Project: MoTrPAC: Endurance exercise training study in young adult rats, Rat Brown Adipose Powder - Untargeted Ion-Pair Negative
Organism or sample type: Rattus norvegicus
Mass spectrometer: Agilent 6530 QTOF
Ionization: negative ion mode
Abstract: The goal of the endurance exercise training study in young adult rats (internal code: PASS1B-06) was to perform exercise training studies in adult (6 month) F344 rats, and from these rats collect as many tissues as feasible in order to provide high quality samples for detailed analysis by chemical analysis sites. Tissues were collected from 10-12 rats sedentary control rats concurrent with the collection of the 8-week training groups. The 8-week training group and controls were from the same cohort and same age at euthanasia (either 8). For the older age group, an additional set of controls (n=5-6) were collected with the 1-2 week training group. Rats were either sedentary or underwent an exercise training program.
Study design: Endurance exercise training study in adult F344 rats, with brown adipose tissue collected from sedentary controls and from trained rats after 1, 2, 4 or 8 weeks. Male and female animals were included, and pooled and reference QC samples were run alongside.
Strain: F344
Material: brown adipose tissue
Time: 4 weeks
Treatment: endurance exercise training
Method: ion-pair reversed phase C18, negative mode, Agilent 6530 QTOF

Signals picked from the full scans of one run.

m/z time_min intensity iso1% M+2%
713.889 10.61 2.3e3 - -
347.150 10.62 7.4e3 19 -
877.924 10.62 4.9e3 28 -
850.109 10.62 3.0e3 34 -
1195.932 10.62 2.7e3 - -
792.946 10.64 9.5e3 19 -
1151.968 10.64 8.1e3 39 -
679.969 10.64 4.5e3 - -
1173.951 10.64 4.4e3 37 -
720.965 10.64 3.0e3 26 -
698.985 10.64 2.9e3 - -
616.976 10.64 2.8e3 - -
1145.961 10.64 2.7e3 28 -
854.082 10.64 2.6e3 46 -
1106.959 10.64 2.6e3 - -
962.903 10.64 2.4e3 - -
1192.036 10.64 2.2e3 - -
1086.022 10.66 1.2e4 42 -
782.134 10.66 7.6e3 34 -
701.951 10.66 4.3e3 - -
786.928 10.66 3.1e3 - -
678.952 10.66 2.4e3 - -
700.935 10.66 2.3e3 - -
686.141 10.67 1.2e4 38 14
1051.949 10.67 2.5e3 - -
832.100 10.69 1.0e4 32 11
828.113 10.72 3.2e3 39 -
909.662 10.72 3.0e3 67 -
1002.200 10.72 2.9e3 87 -
904.105 10.72 2.5e3 30 -
615.001 10.72 2.3e3 - -
885.094 10.74 3.5e3 54 -
506.090 10.74 3.3e3 35 -
884.076 10.74 2.5e3 - -
1035.173 10.77 9.7e3 45 21
621.037 10.77 7.5e3 21 -
976.086 10.77 5.4e3 32 -
313.000 10.77 3.7e3 - -
1057.154 10.77 3.3e3 - -
1061.065 10.77 2.6e3 39 -
934.188 10.79 4.1e3 48 24
638.031 10.82 7.0e3 25 -
146.966 10.84 1.1e4 - -
482.961 10.84 1.0e4 - -
417.119 10.84 7.3e3 35 -
782.133 10.84 5.7e3 - -
480.115 10.84 5.2e3 28 -
697.925 10.84 2.6e3 17 -
719.907 10.86 4.1e3 17 -
804.884 10.86 2.3e3 - -
634.930 10.87 6.1e3 15 -
755.075 10.87 4.3e3 28 -
766.068 10.89 1.1e4 29 -
776.110 10.89 3.6e3 39 -
1100.911 10.91 4.2e3 - -
1079.931 10.91 2.3e3 42 -
713.170 10.92 7.4e3 42 -
1023.182 10.92 3.4e3 43 29
1094.895 10.92 2.9e3 51 -
587.980 10.92 2.8e3 31 -
1072.913 10.94 8.0e3 32 -
624.906 10.94 5.0e3 - -
628.913 10.94 5.0e3 15 -
606.931 10.96 1.2e4 16 -
1068.904 10.96 8.1e3 36 49
561.909 10.96 6.4e3 15 34
521.008 10.96 6.4e3 - -
625.940 10.96 3.7e3 - -
1042.947 10.96 2.9e3 - -
938.024 10.96 2.8e3 47 33
1045.959 10.96 2.7e3 - -
623.925 10.96 2.5e3 - -
1088.882 10.96 2.4e3 31 95
771.948 10.97 5.0e3 - -
907.093 10.97 4.3e3 50 31
618.924 10.97 2.5e3 - -
217.003 10.97 2.4e3 - -
793.931 10.97 2.2e3 - -
835.041 10.99 7.0e3 30 -
621.918 10.99 5.9e3 - -
1159.041 10.99 3.9e3 41 -
1058.954 10.99 2.4e3 - -
558.900 11.01 8.9e3 24 -
739.203 11.01 5.0e3 38 -
1087.878 11.01 4.1e3 - -
626.900 11.01 2.3e3 - -
1078.930 11.02 8.3e3 - -
549.953 11.02 3.8e3 - -
621.901 11.04 6.5e3 20 -
1100.912 11.04 4.0e3 31 -
780.141 11.04 2.8e3 - -
719.907 11.06 5.1e3 - -
697.925 11.06 3.1e3 - -
643.880 11.06 2.8e3 - -
802.125 11.06 2.4e3 - -
1122.894 11.06 2.4e3 52 -
462.192 11.07 7.0e3 - -
634.930 11.07 6.5e3 15 -
770.098 11.07 2.3e3 - -
804.886 11.09 3.8e3 22 -
824.178 11.11 2.4e3 - -
889.862 11.11 2.3e3 33 -
772.179 11.12 4.0e3 28 11
917.084 11.16 2.6e3 58 41
749.925 11.19 6.6e3 66 19
656.832 11.19 2.3e3 - -
590.963 11.19 2.3e3 - -
395.149 11.21 4.9e3 25 10
486.877 11.21 2.9e3 - -
571.854 11.21 2.9e3 - -
401.899 11.21 2.6e3 - -
187.007 11.21 2.6e3 - -
800.145 11.22 1.0e4 41 -
115.921 11.22 6.4e3 - -
194.989 11.22 5.3e3 - -
130.993 11.22 4.6e3 - -
822.127 11.22 2.8e3 - -
241.011 11.22 2.6e3 - -
459.194 11.22 2.3e3 - -
1146.069 11.24 8.9e3 37 -
951.134 11.24 7.9e3 39 22
100.934 11.24 7.9e3 - -
945.133 11.24 3.6e3 34 20
823.126 11.24 3.4e3 33 -
1064.204 11.24 3.4e3 43 -
99.926 11.24 2.5e3 - -
63.993 11.26 5.0e3 - -
161.914 11.26 4.3e3 - -
126.989 11.26 3.7e3 - -
62.989 11.26 3.6e3 - -
112.986 11.26 2.6e3 - -
561.541 11.27 5.4e3 39 -
116.928 11.27 4.2e3 - -
1108.624 11.27 3.2e3 201 -
226.995 11.29 5.3e3 - -
1121.155 11.29 2.8e3 - -
1097.633 11.31 1.0e4 89 -
1127.098 11.31 6.2e3 40 55
207.011 11.31 3.7e3 - -
1171.780 11.31 2.6e3 120 -
209.005 11.31 2.6e3 - -
563.042 11.31 2.5e3 - -
259.002 11.31 2.3e3 - -
546.076 11.32 1.2e4 35 -
1131.103 11.34 3.4e3 71 28
1105.651 11.34 3.2e3 - -
1104.148 11.36 9.0e3 73 -
1115.639 11.36 3.7e3 61 -
1153.088 11.36 2.3e3 46 33
940.621 11.37 4.3e3 95 -
951.615 11.37 2.7e3 87 -
506.574 11.37 2.4e3 - -
1058.116 11.37 2.2e3 - -
1159.098 11.39 8.0e3 47 29
852.141 11.39 6.6e3 38 -
1036.133 11.39 4.3e3 45 31
874.116 11.39 2.4e3 - -
810.069 11.41 1.1e4 25 16
297.097 11.41 2.8e3 - -
798.094 11.41 2.5e3 - -
1125.122 11.42 9.1e3 45 -
1105.147 11.42 5.1e3 32 17
612.947 11.42 4.3e3 23 -
1147.103 11.42 4.3e3 40 -
1156.055 11.42 4.1e3 43 24
1065.001 11.42 3.8e3 34 -
1169.090 11.42 2.7e3 53 57
634.928 11.42 2.5e3 - -
1149.979 11.42 2.2e3 - -
551.070 11.44 3.8e3 45 -
687.617 11.44 2.5e3 75 -
415.212 11.46 2.9e3 - -
402.298 11.47 5.9e3 26 -
399.322 11.47 5.8e3 26 -
846.064 11.47 5.0e3 20 22
339.302 11.47 3.4e3 27 -
549.169 11.47 3.0e3 34 -
560.276 11.47 2.3e3 - -
915.079 11.49 6.4e3 26 20
1022.038 11.49 5.0e3 36 18
685.135 11.49 3.7e3 49 -
1191.992 11.49 2.2e3 - -
937.059 11.51 6.7e3 31 16
852.093 11.51 6.5e3 34 -
432.181 11.51 4.5e3 - -
1107.014 11.51 3.9e3 28 -
780.124 11.51 2.9e3 38 19
814.075 11.52 2.7e3 33 38
1055.349 11.52 2.3e3 59 -
366.265 11.54 1.0e4 25 -
369.241 11.54 2.9e3 - -
927.122 11.56 2.8e3 43 -
637.287 11.57 3.9e3 - -
818.013 11.59 8.4e3 55 -
866.159 11.59 5.5e3 38 15
560.592 11.66 7.7e3 41 -
1166.152 11.66 6.6e3 43 28
1188.134 11.66 3.1e3 50 32
477.184 11.67 6.3e3 22 -
168.990 11.69 6.7e3 - -
